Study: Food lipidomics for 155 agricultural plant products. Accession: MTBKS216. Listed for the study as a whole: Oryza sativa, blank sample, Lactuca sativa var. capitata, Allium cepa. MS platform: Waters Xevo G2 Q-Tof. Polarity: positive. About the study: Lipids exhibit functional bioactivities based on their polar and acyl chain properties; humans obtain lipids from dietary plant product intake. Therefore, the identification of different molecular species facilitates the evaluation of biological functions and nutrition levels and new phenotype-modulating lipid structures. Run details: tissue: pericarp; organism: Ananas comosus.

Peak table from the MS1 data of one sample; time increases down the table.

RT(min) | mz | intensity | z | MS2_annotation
2.42 | 695.9703 | 2.5e3 | 2 |
2.43 | 626.4832 | 8.7e3 | 1 |
2.43 | 673.4567 | 3.0e3 | 2 |
2.43 | 303.2679 | 2.2e3 | - |
2.43 | 673.9561 | 1.8e3 | 2 |
2.43 | 651.4427 | 2.4e3 | - |
2.46 | 582.4571 | 5.0e3 | 1 |
2.46 | 629.4317 | 1.7e3 | 1 |
2.47 | 506.4677 | 1.7e3 | 1 |
2.49 | 522.4983 | 2.0e3 | 1 |
2.50 | 602.4343 | 3.6e3 | 1 |
2.50 | 583.4098 | 1.8e3 | - |
2.51 | 600.4164 | 1.1e4 | - |
2.51 | 538.4318 | 2.2e3 | - |
2.52 | 620.4279 | 2.1e3 | 2 |
2.52 | 508.4808 | 3.2e3 | 1 |
2.53 | 598.4133 | 3.5e3 | 2 |
2.56 | 578.4175 | 3.1e3 | 2 |
2.56 | 510.4985 | 2.3e3 | 1 |
2.56 | 576.4006 | 4.6e3 | 2 |
2.57 | 601.4210 | 5.6e3 | 1 |
2.57 | 556.4066 | 2.9e3 | 2 |
2.57 | 554.3871 | 6.5e3 | 2 |
2.58 | 556.4011 | 3.9e3 | 2 |
2.60 | 532.3732 | 6.3e3 | 2 |
2.60 | 534.3889 | 5.7e3 | 2 |
2.60 | 523.8614 | 1.8e3 | - |
2.60 | 1046.7203 | 2.7e3 | - |
2.60 | 1050.7543 | 1.8e3 | 1 |
2.61 | 510.3608 | 6.1e3 | 2 |
2.62 | 512.3771 | 7.2e3 | 2 |
2.62 | 1002.6973 | 3.8e3 | 1 |
2.62 | 1006.7241 | 3.6e3 | 1 |
2.62 | 501.8474 | 2.4e3 | 2 |
2.64 | 959.6732 | 2.9e3 | 1 |
2.64 | 962.6994 | 6.7e3 | 1 |
2.65 | 490.3631 | 7.9e3 | 2 |
2.65 | 488.3473 | 5.2e3 | 2 |
2.65 | 479.8332 | 2.9e3 | 2 |
2.65 | 282.2218 | 3.7e3 | 1 |
2.65 | 481.8508 | 3.1e3 | - |
2.66 | 468.3520 | 3.9e3 | 2 |
2.66 | 457.8203 | 2.4e3 | 1 |
2.66 | 918.6718 | 1.1e4 | 1 |
2.66 | 914.6394 | 7.9e3 | 1 |
2.66 | 459.8375 | 3.5e3 | 2 |
2.66 | 466.3357 | 2.1e3 | 2 |
2.66 | 385.2946 | 1.8e3 | - |
2.69 | 870.6148 | 8.2e3 | 1 |
2.69 | 311.2923 | 2.7e3 | - |
2.70 | 874.6451 | 1.7e4 | 1 |
2.70 | 228.1954 | 4.7e3 | - |
2.72 | 830.6171 | 1.9e4 | 1 |
2.72 | 826.5879 | 7.3e3 | 1 |
2.74 | 782.5621 | 6.0e3 | 1 |
2.76 | 786.5941 | 1.6e4 | 1 |
2.77 | 738.5370 | 3.2e3 | - |
2.78 | 742.5663 | 1.5e4 | 1 |
2.79 | 284.2943 | 5.8e3 | - |
2.80 | 694.5126 | 2.0e3 | 1 |
2.81 | 431.3361 | 1.1e4 | 1 |
2.81 | 453.3189 | 4.5e3 | - |
2.81 | 448.3617 | 3.7e3 | - |
2.83 | 698.5413 | 1.1e4 | 1 |
2.83 | 441.3947 | 4.3e3 | - |
2.83 | 413.3283 | 2.1e3 | - |
2.84 | 441.4312 | 2.0e3 | - |
2.85 | 654.5152 | 1.0e4 | 1 |
2.85 | 228.1977 | 4.5e3 | - |
2.88 | 744.5254 | 1.9e3 | 1 |
2.90 | 610.4884 | 5.3e3 | 1 |
2.90 | 589.4108 | 1.9e3 | 1 |
2.92 | 756.5220 | 1.4e4 | 1 |
2.92 | 600.4163 | 1.1e4 | - |
2.92 | 601.4209 | 9.9e3 | 1 |
2.92 | 397.3814 | 3.4e3 | 1 |
2.92 | 762.4805 | 1.8e3 | - |
2.94 | 600.4133 | 9.6e3 | - |
2.95 | 310.3093 | 4.0e3 | 1 |
2.95 | 566.4574 | 2.3e3 | - |
2.98 | 522.4351 | 2.7e3 | 1 |
3.02 | 310.3092 | 2.0e3 | - |
3.02 | 758.5265 | 1.7e3 | 1 |
3.10 | 167.0344 | 5.0e3 | 1 |
3.10 | 450.3531 | 2.5e3 | - |
3.11 | 415.3556 | 2.0e3 | 1 |
3.11 | 413.3224 | 1.7e3 | - |
3.11 | 391.2827 | 3.4e4 | 1 |
3.11 | 600.4165 | 1.1e4 | - |
3.11 | 149.0241 | 1.1e4 | 1 |
3.11 | 601.4218 | 8.5e3 | 1 |
3.11 | 279.1585 | 5.0e3 | 1 |
3.11 | 413.2659 | 2.4e3 | 1 |
3.11 | 209.0817 | 1.9e3 | - |
3.17 | 371.3152 | 3.9e3 | 1 |
3.23 | 371.3095 | 1.7e3 | - |
3.24 | 469.4230 | 7.0e3 | 1 |
3.24 | 509.4183 | 1.7e3 | 1 |
3.24 | 487.4281 | 1.7e3 | - |
3.25 | 429.3715 | 8.7e3 | 1 |
3.25 | 580.4550 | 6.8e3 | 1 |
3.26 | 383.3656 | 1.6e4 | 1 |
3.26 | 585.4188 | 9.4e3 | 1 |
3.26 | 312.3244 | 3.3e3 | - |
3.26 | 1147.8285 | 1.8e3 | 1 |
3.27 | 584.4205 | 9.7e3 | - |
3.27 | 567.4168 | 4.8e3 | - |
3.30 | 635.4504 | 4.4e3 | - |
3.30 | 617.4392 | 5.6e3 | 1 |
3.30 | 395.3663 | 2.9e3 | - |
3.30 | 592.4568 | 2.1e3 | - |
3.30 | 738.5028 | 1.8e3 | 1 |
3.30 | 657.4307 | 1.8e3 | 1 |
3.35 | 338.3405 | 1.1e5 | 1 |
3.35 | 676.6752 | 8.1e3 | - |
3.35 | 652.4775 | 1.9e3 | 1 |
3.37 | 585.4299 | 2.0e3 | - |
3.37 | 387.3465 | 2.0e3 | - |
3.37 | 565.4447 | 1.9e3 | - |
3.41 | 397.3817 | 5.3e4 | 1 |
3.41 | 594.4704 | 3.5e4 | 1 | C35H64NO6+
3.41 | 1175.8599 | 3.3e3 | 1 |
3.43 | 599.4262 | 4.3e3 | - |
3.47 | 419.3160 | 3.4e3 | - |
3.49 | 568.4252 | 3.2e4 | 1 |
3.49 | 551.4231 | 2.1e4 | 1 |
3.50 | 740.5171 | 8.6e3 | 1 |
3.50 | 596.4832 | 5.8e3 | 1 |
3.50 | 429.3703 | 1.7e3 | - |
3.52 | 834.5265 | 7.7e3 | 1 |
3.52 | 596.4896 | 4.8e3 | 1 |
3.52 | 579.4591 | 2.9e3 | - |
3.52 | 775.5367 | 1.9e3 | - |
3.53 | 954.6114 | 9.9e4 | 1 |
3.53 | 959.5661 | 8.7e3 | 1 |
3.53 | 613.4794 | 4.9e3 | 1 |
3.54 | 850.5401 | 8.4e3 | 1 |
3.54 | 833.5147 | 8.1e3 | - |
3.54 | 573.4852 | 6.3e3 | 1 |
3.54 | 497.4541 | 2.8e3 | - |
3.56 | 860.5452 | 1.8e3 | - |
3.58 | 715.8238 | 1.9e3 | 3 |
3.58 | 716.5019 | 1.7e3 | - |
3.58 | 701.1499 | 3.4e3 | 3 |
3.58 | 561.4117 | 3.1e3 | 1 |
3.59 | 876.5581 | 2.3e3 | - |
3.60 | 686.4731 | 5.5e3 | 3 |
3.60 | 663.4800 | 8.2e3 | 1 |
3.61 | 645.4693 | 9.7e3 | 1 |
3.61 | 685.4624 | 2.9e3 | - |
3.61 | 671.7980 | 4.9e3 | 3 |
3.62 | 736.4873 | 6.4e3 | 1 |
3.62 | 722.5516 | 2.4e3 | 1 |
3.62 | 778.5354 | 1.1e4 | 1 | PC 36:6, C44H76NO8P [M+H]+
3.63 | 657.7893 | 2.9e3 | - |
3.64 | 762.5232 | 3.8e3 | - |
3.64 | 745.5032 | 2.0e3 | 1 |
3.65 | 657.1231 | 5.6e3 | 3 |
3.65 | 976.6715 | 1.9e3 | 2 |
3.66 | 642.4459 | 7.1e3 | 3 |
3.66 | 393.3116 | 3.6e3 | 1 |
3.66 | 954.6561 | 2.6e3 | 2 |
3.67 | 642.4513 | 5.7e3 | 3 |
3.67 | 680.5073 | 5.4e3 | 1 |
3.67 | 722.5399 | 2.4e3 | - |
3.67 | 568.4248 | 1.0e4 | 1 |
3.67 | 742.5340 | 7.3e3 | 1 |
3.68 | 836.5464 | 9.9e3 | 1 |
3.68 | 627.7712 | 5.1e3 | 3 |
3.68 | 932.6408 | 3.9e3 | 2 |
3.69 | 613.0988 | 3.4e3 | 3 |
3.71 | 956.6263 | 5.2e4 | 1 |
3.71 | 852.5576 | 2.0e4 | 1 | PI 34:2, C43H79O13P [M+NH4]+
3.71 | 835.5294 | 1.8e4 | - | C43H79O13P [M+H]+
3.71 | 575.5013 | 1.7e4 | 1 |
3.71 | 340.3563 | 7.8e3 | - |
3.71 | 961.5837 | 6.6e3 | - |
3.71 | 888.6194 | 6.0e3 | 2 |
3.71 | 910.6284 | 4.8e3 | 2 |
3.71 | 551.4228 | 3.2e3 | 1 |
3.75 | 866.6056 | 8.3e3 | 2 |
3.75 | 451.3562 | 4.4e3 | - |
3.77 | 792.5604 | 3.2e5 | 1 |
3.77 | 613.4809 | 4.6e4 | 1 |
3.77 | 844.5949 | 6.2e3 | 2 |
3.77 | 335.2590 | 4.3e3 | - |
3.77 | 908.6437 | 2.3e3 | - |
3.77 | 796.5684 | 2.2e3 | - |
3.80 | 812.5547 | 2.2e4 | - | SQDG 32:0, C41H78O12S [M+NH4]+
3.80 | 833.5884 | 1.3e4 | 1 |
3.80 | 822.5850 | 7.1e3 | 2 |
3.80 | 725.1701 | 2.6e3 | 3 |
3.83 | 780.5530 | 7.0e4 | 1 | PC 36:5, C44H78NO8P [M+H]+
3.83 | 738.5063 | 2.7e4 | 1 | PE 36:5, C41H72NO8P [M+H]+
3.83 | 764.5397 | 7.2e3 | - |
3.83 | 427.3756 | 5.7e3 | - |
3.83 | 801.0700 | 4.9e3 | 2 |
3.83 | 710.4955 | 4.5e3 | 3 |
3.83 | 784.5605 | 4.2e3 | - |
3.83 | 747.5188 | 3.7e3 | - |
3.83 | 765.5526 | 2.4e3 | - |
3.83 | 447.3454 | 2.4e3 | - |
3.83 | 783.5633 | 1.9e3 | - |
3.86 | 932.6315 | 1.1e5 | 1 |
3.86 | 937.5888 | 9.0e3 | 1 |
3.86 | 591.4987 | 6.8e3 | 1 |
3.86 | 778.5539 | 5.0e3 | 2 |
3.86 | 730.5346 | 4.6e3 | 1 |
3.86 | 695.8204 | 4.2e3 | 3 |
3.86 | 728.5258 | 3.3e3 | 1 |
3.86 | 754.5496 | 2.2e3 | - |
3.88 | 681.1459 | 5.8e3 | 3 |
3.88 | 768.5612 | 3.2e3 | - |
3.88 | 991.6982 | 2.3e3 | - |
3.88 | 810.5776 | 2.2e3 | - |
3.90 | 958.6462 | 4.8e4 | 1 |
3.90 | 666.4695 | 7.5e3 | 3 |
3.90 | 920.6263 | 3.3e3 | 1 |
3.90 | 769.5383 | 2.2e3 | - |
3.90 | 990.6933 | 2.0e3 | - |
3.92 | 651.7926 | 7.2e3 | 3 |
3.92 | 837.5489 | 4.6e3 | - |
3.92 | 968.6770 | 3.8e3 | 1 |
3.92 | 691.5119 | 2.7e3 | 1 |
3.94 | 637.1198 | 6.6e3 | 3 |
3.94 | 947.1626 | 5.5e3 | 1 |
3.94 | 551.4993 | 4.8e3 | - |
3.94 | 622.4388 | 2.7e3 | 3 |
3.96 | 924.6526 | 6.9e3 | 2 |
3.96 | 835.6047 | 4.3e3 | - |
3.96 | 712.5074 | 1.9e3 | - |
4.00 | 756.5523 | 1.2e5 | 1 | PC 34:3, C42H78NO8P [M+H]+
4.00 | 794.5761 | 6.6e4 | 1 |
4.00 | 714.5052 | 5.6e4 | 1 | PE 34:3, C39H72NO8P [M+H]+
4.00 | 615.4958 | 1.0e4 | - |
4.00 | 902.6366 | 8.8e3 | 2 |
4.00 | 608.0987 | 2.5e3 | - |
4.00 | 1428.0082 | 2.2e3 | - |
4.00 | 1496.0566 | 2.1e3 | - |
4.03 | 782.5674 | 2.1e5 | 1 |
4.03 | 740.5213 | 7.5e4 | 1 | PE 36:4, C41H74NO8P [M+H]+
4.03 | 880.6180 | 1.3e4 | 2 |
4.03 | 766.5578 | 1.2e4 | 1 |
4.03 | 577.5164 | 1.2e4 | 1 |
4.03 | 744.5523 | 9.8e3 | 1 |
4.03 | 946.6520 | 8.9e3 | - |
4.03 | 786.5708 | 7.9e3 | 1 |
4.03 | 704.5173 | 5.3e3 | - |
4.03 | 702.5095 | 4.2e3 | 1 |
4.06 | 934.6463 | 1.4e5 | - |
4.06 | 936.6509 | 2.7e4 | - |
4.06 | 859.1125 | 1.0e4 | 2 |
4.06 | 840.6188 | 2.9e3 | - |
4.06 | 594.5140 | 2.1e3 | - |
4.09 | 836.5967 | 1.1e4 | 2 |
4.09 | 939.6054 | 8.9e3 | - |
4.09 | 732.5541 | 6.4e3 | 1 |
4.13 | 815.0852 | 9.0e3 | - |
4.13 | 965.6234 | 3.8e3 | - |
4.13 | 690.4918 | 2.8e3 | - |
4.16 | 770.5734 | 8.3e4 | 1 |
4.16 | 792.5684 | 6.6e3 | 2 |
4.16 | 812.5981 | 4.6e3 | - |
4.16 | 573.4826 | 1.8e3 | - |
4.20 | 758.5657 | 3.8e5 | 1 | PC 34:2, C42H80NO8P [M+H]+
4.20 | 716.5189 | 1.7e5 | 1 | PE 34:2, C39H74NO8P [M+H]+
4.20 | 796.5895 | 5.5e4 | 1 |
4.20 | 960.6601 | 4.2e4 | 1 |
4.20 | 617.5111 | 8.9e3 | - |
4.20 | 816.6163 | 5.6e3 | - |
4.24 | 948.6574 | 7.8e3 | - |
4.24 | 646.7958 | 2.6e3 | - |
4.24 | 661.1367 | 2.5e3 | - |
4.27 | 413.3766 | 6.7e4 | 1 |
4.27 | 842.6365 | 2.7e3 | 1 |
4.27 | 1500.0718 | 2.2e3 | - |
4.27 | 1501.1058 | 1.8e3 | - |
4.30 | 784.5813 | 2.4e5 | 1 |
4.30 | 936.6584 | 1.1e5 | 1 |
4.30 | 742.5353 | 4.4e4 | 1 | PE 36:3, C41H76NO8P [M+H]+
4.30 | 746.5686 | 1.0e4 | 1 |
4.30 | 630.5083 | 9.8e3 | - |
4.30 | 706.5341 | 2.9e3 | - |
4.30 | 917.1516 | 2.7e3 | 2 |
4.30 | 939.1704 | 2.5e3 | - |
4.30 | 785.4851 | 2.3e3 | - |
4.34 | 941.6157 | 7.9e3 | - |
4.34 | 690.5054 | 5.2e3 | - |
4.34 | 895.1378 | 3.9e3 | - |
4.34 | 688.4917 | 3.2e3 | 1 |
4.34 | 732.5477 | 2.9e3 | - |
4.37 | 430.3784 | 1.5e4 | 1 |
4.37 | 429.3717 | 1.1e4 | - |
4.40 | 773.5919 | 5.0e4 | 1 |
4.40 | 813.6152 | 5.7e3 | - |
4.40 | 313.2728 | 5.2e3 | - |
4.40 | 730.5382 | 3.7e3 | 1 |
4.40 | 872.6231 | 3.7e3 | 2 |
4.44 | 962.6773 | 3.9e4 | 1 |
4.44 | 851.1130 | 3.2e3 | - |
4.44 | 810.5959 | 1.9e3 | - |
4.47 | 798.6076 | 4.0e4 | 1 |
4.47 | 718.5378 | 2.8e4 | 1 | PE 34:1, C39H76NO8P [M+H]+
4.47 | 828.6034 | 3.3e3 | 1 |
4.47 | 803.5616 | 2.6e3 | 1 |
4.47 | 839.6312 | 2.4e3 | - |
4.50 | 760.5834 | 2.9e5 | 1 | C42H82NO8P [M+H]+
4.50 | 818.6373 | 2.9e3 | 1 |
4.50 | 754.6171 | 2.2e3 | - |
4.53 | 770.6138 | 7.3e4 | 1 | C44H83NO9 [M+H]+
4.53 | 752.6014 | 2.3e4 | - | C44H82NO8+
4.56 | 632.5235 | 1.6e4 | 1 |
4.56 | 744.5537 | 5.1e3 | 1 |
4.56 | 844.6590 | 2.4e3 | - |
4.56 | 792.5925 | 2.3e3 | - |
4.60 | 786.5995 | 1.7e5 | 1 | PC 36:2, C44H84NO8P [M+H]+
4.61 | 748.5939 | 1.8e3 | - |
4.63 | 938.6738 | 3.5e3 | 1 |
4.63 | 1156.9029 | 3.3e3 | - |
4.64 | 585.9479 | 1.7e3 | - |
4.67 | 774.6071 | 5.9e4 | 1 |
4.67 | 772.6273 | 1.1e4 | 1 |
4.67 | 595.5279 | 1.0e4 | 1 |
4.67 | 779.5651 | 6.8e3 | - |
4.67 | 816.6407 | 3.8e3 | 1 |
4.67 | 815.6353 | 3.6e3 | - |
4.67 | 908.7420 | 3.1e3 | - |
4.67 | 577.5186 | 2.4e3 | 1 |
4.67 | 757.5711 | 2.2e3 | - |
4.70 | 538.5374 | 4.8e3 | - |
4.70 | 339.2885 | 2.0e3 | - |
4.74 | 842.6679 | 2.2e3 | 1 |
4.74 | 1108.8493 | 2.1e3 | - |
4.76 | 622.5554 | 2.0e3 | - |
4.76 | 766.6135 | 1.8e3 | - |
4.79 | 608.5237 | 3.1e4 | 1 |
4.79 | 800.6231 | 2.6e4 | 1 |
4.79 | 1330.8514 | 7.0e3 | 1 |
4.79 | 503.4078 | 5.6e3 | - |
4.79 | 591.4957 | 4.4e3 | 1 |
4.79 | 621.5438 | 3.5e3 | - |
4.79 | 806.5827 | 2.4e3 | 1 |
4.79 | 650.5635 | 2.3e3 | - |
4.84 | 634.5386 | 3.5e4 | 1 |
4.84 | 648.5515 | 1.9e3 | 1 |
4.84 | 596.5255 | 1.8e3 | - |
4.86 | 617.5132 | 3.8e3 | - |
4.86 | 676.5717 | 2.7e3 | - |
4.86 | 692.5217 | 1.9e3 | - |
4.89 | 1024.8198 | 6.1e3 | - |
4.89 | 516.4404 | 1.7e3 | - |
4.90 | 778.6286 | 8.2e3 | - |
4.90 | 610.1842 | 3.3e3 | - |
4.90 | 690.4995 | 2.6e3 | - |
4.90 | 1020.7919 | 2.0e3 | - |
4.92 | 611.1822 | 2.4e3 | - |
4.92 | 1025.8360 | 2.3e3 | - |
4.92 | 686.5717 | 1.8e3 | - |
4.93 | 503.4077 | 8.0e3 | 1 |
4.93 | 1168.7880 | 2.7e3 | 1 |
4.93 | 599.5002 | 1.8e3 | - |
4.95 | 658.5592 | 6.5e3 | 1 |
4.96 | 755.5590 | 2.4e3 | - |
4.96 | 692.5147 | 1.9e3 | - |
4.97 | 798.6423 | 1.0e4 | 1 |
4.97 | 641.5333 | 2.5e3 | 1 |
4.98 | 789.6170 | 5.1e3 | 1 |
4.98 | 980.7957 | 6.9e3 | 1 |
4.98 | 780.6333 | 3.2e3 | 1 |
4.98 | 820.6211 | 1.8e3 | - |
4.99 | 981.8201 | 2.4e3 | - |
5.00 | 822.6582 | 3.1e3 | 1 |
5.00 | 788.6131 | 1.1e4 | - | PC 36:1, C44H86NO8P [M+H]+
5.00 | 1344.8599 | 3.8e3 | 1 |
5.00 | 976.7683 | 1.9e3 | 1 |
5.02 | 622.5357 | 1.9e3 | - |
5.02 | 814.6331 | 2.7e3 | - |
5.06 | 663.4510 | 3.9e4 | 1 | Tris(2,4-di-tert-butylphenyl)phosphate, C42H63O4P [M+H]+
5.06 | 680.4776 | 9.8e3 | 1 |
5.06 | 721.5045 | 8.1e3 | - |
5.06 | 722.5131 | 7.1e3 | 1 |
5.06 | 615.4944 | 5.1e3 | 1 |
5.06 | 593.5101 | 3.9e3 | 1 |
5.06 | 1007.7602 | 1.7e3 | - |
5.08 | 610.5384 | 7.0e4 | 1 | DG 34:2, C37H68O5 [M+NH4]+
5.08 | 313.2731 | 6.4e3 | 1 |
5.08 | 337.2731 | 4.5e3 | 1 |
5.08 | 624.5549 | 3.3e3 | 1 |
5.08 | 1006.7376 | 3.2e3 | 1 |
5.08 | 638.5706 | 2.8e3 | 1 |
5.08 | 651.5634 | 2.4e3 | - |
5.08 | 631.4684 | 1.7e3 | 1 |
5.09 | 936.7632 | 4.1e3 | 1 |
5.09 | 653.5917 | 2.1e3 | - |
5.12 | 792.6455 | 5.6e3 | 1 |
5.12 | 802.6387 | 4.8e3 | 1 |
5.13 | 575.5011 | 7.3e3 | 1 |
5.16 | 636.5530 | 3.1e4 | 1 | DG 36:3, C39H70O5 [M+NH4]+
5.16 | 565.5655 | 1.1e4 | 1 |
5.16 | 641.5155 | 2.3e3 | - |
